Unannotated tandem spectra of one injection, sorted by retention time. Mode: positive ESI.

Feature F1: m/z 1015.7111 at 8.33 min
222.200 (103), 258.830 (125), 265.888 (108), 350.227 (103), 354.971 (98), 356.272 (103), 625.069 (103), 685.433 (999), 686.447 (377), 687.444 (194)

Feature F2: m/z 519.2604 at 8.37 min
91.055 (124), 150.038 (135), 303.124 (129), 313.931 (131), 334.849 (138), 343.212 (135), 440.944 (151), 510.313 (138), 517.339 (142), 519.258 (999)

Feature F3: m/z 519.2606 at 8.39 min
164.917 (120), 229.116 (122), 307.103 (156), 363.169 (129), 364.176 (182), 390.309 (95), 419.236 (97), 445.204 (123), 498.664 (93), 519.262 (999)

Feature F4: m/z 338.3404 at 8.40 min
100.075 (105), 133.103 (110), 150.094 (118), 156.887 (100), 164.107 (103), 194.084 (127), 195.084 (227), 195.104 (115), 195.204 (100), 224.126 (999)

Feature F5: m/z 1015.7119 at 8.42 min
353.265 (36), 685.435 (999), 685.550 (21), 686.438 (475), 687.441 (160)

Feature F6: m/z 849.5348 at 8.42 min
350.259 (240), 350.760 (132), 351.260 (122), 353.264 (212), 461.243 (91), 515.396 (69), 519.261 (999), 520.266 (393), 521.269 (116), 527.808 (83)

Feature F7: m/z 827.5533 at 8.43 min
226.946 (51), 313.280 (56), 353.263 (283), 397.794 (52), 497.182 (48), 497.278 (999), 498.282 (377), 499.278 (65), 500.274 (74), 515.285 (88)

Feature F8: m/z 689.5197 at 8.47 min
239.240 (182), 353.263 (261), 354.270 (421), 355.273 (406), 356.274 (297), 359.241 (257), 359.745 (287), 360.242 (398), 686.441 (999), 687.439 (430)

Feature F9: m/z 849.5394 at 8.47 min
313.276 (96), 350.258 (81), 350.756 (123), 353.262 (156), 359.255 (69), 425.322 (74), 497.302 (67), 519.261 (999), 519.338 (122), 520.265 (271)

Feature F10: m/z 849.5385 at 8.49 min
244.983 (86), 350.268 (84), 461.250 (141), 516.457 (87), 517.343 (84), 519.261 (999), 520.263 (523), 521.272 (142), 551.499 (151), 751.446 (89)

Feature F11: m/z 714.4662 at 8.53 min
107.074 (113), 200.857 (98), 282.269 (101), 353.267 (999), 359.249 (110), 384.150 (106), 384.194 (480), 385.194 (244), 413.310 (98), 577.524 (111)

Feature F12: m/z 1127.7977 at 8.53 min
353.269 (130), 364.893 (52), 403.280 (47), 414.495 (52), 465.354 (999), 465.409 (70), 466.358 (365), 467.356 (121), 468.441 (104), 469.215 (52)

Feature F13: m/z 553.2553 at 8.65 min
116.883 (145), 120.090 (138), 175.142 (159), 216.125 (161), 230.979 (154), 236.920 (150), 296.204 (140), 419.190 (211), 550.625 (301), 553.256 (999)

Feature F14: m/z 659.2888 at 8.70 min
208.046 (133), 221.143 (196), 393.098 (135), 397.188 (156), 439.207 (341), 495.265 (694), 551.327 (495), 555.679 (139), 607.394 (529), 659.284 (999)

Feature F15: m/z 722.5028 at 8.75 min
460.326 (81), 495.264 (115), 551.334 (78), 607.391 (287), 675.939 (81), 685.435 (999), 686.437 (339), 719.495 (111), 720.489 (176), 720.557 (111)

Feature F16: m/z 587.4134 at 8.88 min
86.103 (126), 135.007 (142), 161.075 (116), 203.087 (133), 235.172 (129), 301.800 (133), 421.267 (135), 504.331 (104), 516.208 (107), 587.412 (999)

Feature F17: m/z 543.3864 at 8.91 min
155.104 (104), 232.914 (106), 256.249 (111), 256.275 (142), 284.301 (106), 324.161 (108), 338.979 (106), 523.483 (113), 541.490 (115), 543.387 (999)

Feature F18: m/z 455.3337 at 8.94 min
64.078 (99), 138.129 (68), 162.050 (72), 184.890 (67), 199.129 (105), 211.021 (63), 343.013 (76), 377.220 (63), 383.426 (63), 455.334 (999)

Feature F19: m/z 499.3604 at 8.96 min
120.088 (137), 144.067 (117), 147.080 (137), 184.887 (183), 246.139 (115), 249.914 (125), 301.221 (131), 371.163 (121), 434.833 (154), 499.358 (999)

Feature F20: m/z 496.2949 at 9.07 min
80.944 (95), 136.081 (97), 140.068 (103), 140.085 (108), 162.071 (108), 195.063 (125), 309.187 (108), 325.164 (95), 439.302 (100), 496.296 (999)

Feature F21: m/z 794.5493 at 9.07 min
130.161 (600), 132.103 (285), 406.331 (278), 409.167 (256), 495.264 (664), 551.322 (376), 607.392 (999), 608.392 (386), 663.456 (816), 664.457 (465)

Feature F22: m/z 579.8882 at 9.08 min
87.043 (380), 115.038 (202), 117.096 (225), 145.087 (181), 198.053 (267), 200.133 (187), 301.213 (347), 368.352 (999), 369.683 (210), 381.304 (551)

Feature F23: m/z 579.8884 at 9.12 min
123.118 (381), 217.115 (242), 220.013 (201), 223.108 (181), 223.135 (201), 272.897 (184), 347.183 (189), 368.352 (999), 369.353 (393), 381.294 (312)

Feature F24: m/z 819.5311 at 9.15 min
156.103 (140), 157.083 (715), 273.176 (159), 482.846 (149), 579.390 (142), 598.187 (142), 644.208 (142), 685.433 (999), 686.443 (682), 777.005 (142)

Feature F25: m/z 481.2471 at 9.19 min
139.077 (130), 200.199 (97), 235.051 (160), 238.149 (109), 265.178 (97), 275.081 (109), 365.904 (105), 441.295 (96), 447.211 (96), 481.247 (999)

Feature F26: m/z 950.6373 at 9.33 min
102.051 (45), 242.851 (42), 286.180 (509), 286.221 (62), 287.183 (132), 288.043 (43), 288.194 (999), 288.251 (59), 289.200 (143), 685.437 (109)

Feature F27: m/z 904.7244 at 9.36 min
157.121 (121), 241.108 (112), 241.987 (136), 242.285 (999), 243.286 (345), 446.749 (114), 552.539 (116), 575.502 (158), 607.389 (170), 904.723 (117)

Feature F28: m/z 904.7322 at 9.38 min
162.077 (169), 241.176 (129), 242.284 (999), 243.286 (177), 436.310 (118), 445.351 (119), 607.391 (134), 663.457 (279), 664.448 (148), 685.441 (150)

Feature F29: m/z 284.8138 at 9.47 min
146.058 (129), 147.069 (247), 175.062 (464), 176.083 (168), 184.080 (156), 186.056 (999), 188.069 (279), 200.070 (113), 201.079 (112), 202.084 (171)

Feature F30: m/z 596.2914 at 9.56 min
310.309 (222), 312.318 (169), 327.334 (213), 338.324 (142), 343.134 (151), 396.378 (173), 413.354 (147), 470.428 (149), 594.545 (147), 596.289 (999)

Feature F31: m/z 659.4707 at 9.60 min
260.168 (190), 383.136 (176), 439.201 (199), 440.223 (86), 495.265 (999), 551.330 (783), 552.347 (159), 591.148 (90), 607.389 (573), 659.465 (307)

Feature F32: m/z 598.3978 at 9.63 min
117.049 (167), 162.902 (148), 223.158 (148), 310.324 (169), 399.767 (165), 533.051 (160), 558.457 (158), 596.289 (999), 596.488 (181), 598.399 (322)

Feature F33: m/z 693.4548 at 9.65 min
193.080 (145), 197.106 (94), 227.132 (126), 437.216 (162), 505.350 (344), 506.353 (213), 507.381 (94), 664.463 (115), 691.451 (138), 693.458 (999)

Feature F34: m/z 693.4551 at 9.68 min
117.092 (110), 212.100 (107), 311.270 (108), 437.211 (128), 438.323 (107), 463.257 (113), 505.348 (194), 691.451 (223), 691.493 (131), 693.449 (999)

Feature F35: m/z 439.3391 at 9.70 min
87.043 (44), 116.056 (44), 134.098 (55), 154.017 (48), 172.112 (56), 184.890 (44), 227.194 (52), 230.189 (43), 437.199 (71), 439.341 (999)

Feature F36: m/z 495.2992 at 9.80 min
90.979 (71), 107.084 (71), 149.100 (91), 163.143 (79), 251.987 (72), 254.239 (72), 291.114 (77), 310.969 (73), 332.749 (90), 495.303 (999)

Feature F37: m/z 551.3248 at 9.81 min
162.049 (75), 176.067 (75), 193.135 (76), 220.172 (75), 242.287 (82), 298.345 (99), 402.293 (80), 413.264 (160), 508.299 (88), 551.326 (999)

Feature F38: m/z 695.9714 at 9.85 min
87.044 (851), 88.049 (526), 117.090 (555), 175.132 (483), 200.120 (521), 203.128 (999), 260.165 (459), 413.274 (712), 417.230 (459), 693.451 (569)

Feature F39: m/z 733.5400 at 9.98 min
177.109 (94), 184.070 (163), 241.177 (91), 379.029 (105), 420.246 (94), 425.285 (96), 460.023 (103), 505.680 (97), 617.912 (97), 733.536 (999)

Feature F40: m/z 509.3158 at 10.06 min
111.121 (153), 179.138 (160), 254.255 (160), 282.280 (273), 283.264 (173), 294.128 (171), 297.263 (146), 371.167 (204), 373.150 (176), 509.317 (999)

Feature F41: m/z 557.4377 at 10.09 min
89.061 (91), 164.157 (82), 232.975 (80), 312.060 (95), 352.049 (97), 449.000 (86), 458.294 (113), 465.913 (80), 536.374 (121), 557.442 (999)

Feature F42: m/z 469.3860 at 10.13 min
61.068 (66), 95.084 (56), 254.258 (58), 263.170 (56), 311.089 (59), 311.292 (65), 441.777 (62), 448.289 (67), 467.546 (56), 469.387 (999)

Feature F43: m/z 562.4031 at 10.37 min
281.290 (200), 282.278 (490), 307.105 (537), 309.325 (294), 310.311 (470), 363.170 (999), 364.173 (316), 419.237 (636), 420.249 (225), 475.301 (348)

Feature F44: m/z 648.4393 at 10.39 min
130.160 (504), 132.101 (229), 363.172 (999), 364.174 (384), 419.234 (695), 475.292 (266), 476.307 (471), 645.401 (264), 646.377 (182), 646.432 (384)

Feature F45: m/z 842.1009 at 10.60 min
117.091 (837), 147.116 (481), 175.130 (562), 186.125 (481), 215.141 (731), 233.173 (961), 273.189 (999), 331.215 (680), 407.294 (481), 615.497 (768)

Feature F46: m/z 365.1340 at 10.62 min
124.118 (805), 177.166 (999), 183.181 (972), 184.895 (722), 192.903 (764), 261.186 (722), 282.012 (708), 287.167 (791), 349.309 (819), 363.335 (819)

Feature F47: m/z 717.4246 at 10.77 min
402.279 (291), 481.248 (275), 497.280 (350), 669.404 (714), 670.410 (665), 687.417 (334), 702.398 (999), 703.407 (498), 714.534 (259), 717.424 (439)

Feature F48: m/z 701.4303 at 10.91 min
175.135 (100), 186.119 (78), 200.126 (80), 301.221 (69), 513.246 (67), 589.295 (77), 644.354 (80), 671.023 (67), 699.451 (71), 701.433 (999)

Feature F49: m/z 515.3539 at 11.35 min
158.959 (164), 162.020 (207), 168.090 (128), 176.064 (147), 204.901 (121), 369.213 (126), 469.307 (133), 512.516 (143), 513.410 (188), 515.360 (999)

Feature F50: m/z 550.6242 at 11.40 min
80.946 (116), 105.905 (134), 157.126 (118), 175.026 (118), 176.068 (225), 249.001 (120), 296.334 (130), 352.959 (136), 433.173 (128), 550.630 (999)

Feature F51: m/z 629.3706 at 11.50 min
158.970 (114), 162.049 (138), 176.064 (112), 218.917 (84), 335.663 (96), 457.310 (90), 518.296 (87), 626.947 (97), 627.311 (96), 629.370 (999)

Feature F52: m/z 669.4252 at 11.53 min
115.076 (97), 226.952 (104), 261.160 (92), 415.265 (92), 551.332 (92), 607.386 (112), 629.372 (999), 630.377 (481), 631.381 (163), 667.552 (107)

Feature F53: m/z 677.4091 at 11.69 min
177.035 (130), 232.133 (185), 358.141 (149), 433.296 (133), 472.356 (123), 511.243 (159), 513.261 (140), 635.391 (121), 652.446 (142), 677.413 (999)

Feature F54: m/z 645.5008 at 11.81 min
206.893 (46), 283.082 (58), 288.162 (56), 480.722 (49), 586.432 (65), 608.422 (999), 608.490 (145), 608.548 (53), 617.390 (65), 642.425 (49)

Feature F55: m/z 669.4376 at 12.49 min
107.971 (117), 200.953 (115), 226.955 (136), 228.998 (110), 342.907 (110), 347.260 (112), 410.929 (131), 666.595 (136), 667.653 (114), 669.435 (999)

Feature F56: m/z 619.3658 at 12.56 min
80.951 (169), 107.960 (194), 249.940 (169), 334.001 (188), 341.204 (179), 393.282 (194), 485.328 (172), 511.242 (166), 594.570 (188), 619.364 (999)

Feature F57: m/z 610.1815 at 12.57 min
149.046 (413), 200.948 (288), 221.085 (285), 281.052 (279), 285.011 (541), 299.060 (506), 344.977 (305), 355.069 (999), 356.067 (391), 357.066 (262)

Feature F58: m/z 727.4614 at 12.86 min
186.118 (153), 258.180 (156), 369.792 (151), 685.429 (999), 686.440 (656), 687.441 (158), 719.988 (143), 725.262 (143), 725.589 (280), 727.455 (299)

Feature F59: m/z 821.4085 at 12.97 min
155.109 (80), 156.141 (146), 160.087 (78), 161.019 (82), 174.976 (85), 251.179 (94), 685.435 (999), 685.521 (199), 686.440 (446), 687.441 (281)

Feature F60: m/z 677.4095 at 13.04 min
439.210 (55), 495.268 (870), 496.270 (154), 551.331 (845), 552.334 (279), 607.391 (999), 608.395 (154), 663.456 (699), 664.460 (144), 677.408 (88)

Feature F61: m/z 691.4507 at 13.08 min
362.194 (63), 364.206 (64), 607.386 (128), 663.450 (228), 664.443 (72), 686.444 (86), 687.438 (999), 688.441 (863), 688.561 (80), 689.445 (386)

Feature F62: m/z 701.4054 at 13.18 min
90.979 (88), 124.078 (92), 200.950 (127), 226.949 (999), 227.949 (111), 362.924 (238), 430.917 (88), 698.452 (155), 698.974 (92), 701.409 (515)

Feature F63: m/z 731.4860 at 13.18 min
226.948 (40), 388.848 (36), 591.495 (38), 663.451 (42), 685.428 (41), 686.436 (882), 686.656 (33), 687.438 (999), 688.446 (240), 689.447 (48)

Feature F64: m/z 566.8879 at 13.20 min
90.954 (57), 90.978 (195), 158.963 (322), 226.950 (999), 227.957 (77), 252.874 (46), 282.269 (54), 294.938 (51), 409.974 (48), 564.378 (61)

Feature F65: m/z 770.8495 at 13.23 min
103.865 (88), 110.072 (202), 111.072 (103), 158.968 (198), 226.952 (999), 294.938 (127), 362.925 (293), 363.927 (96), 430.915 (185), 686.425 (94)

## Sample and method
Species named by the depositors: Homo sapiens
Instrument: maXis
Preparation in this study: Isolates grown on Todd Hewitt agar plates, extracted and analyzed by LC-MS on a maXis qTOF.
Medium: Todd Hewitt agar
Material: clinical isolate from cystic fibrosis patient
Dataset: CF Strains Todd Hewitt Agar
Tags: Cystic fibrosis, bacterial isolates
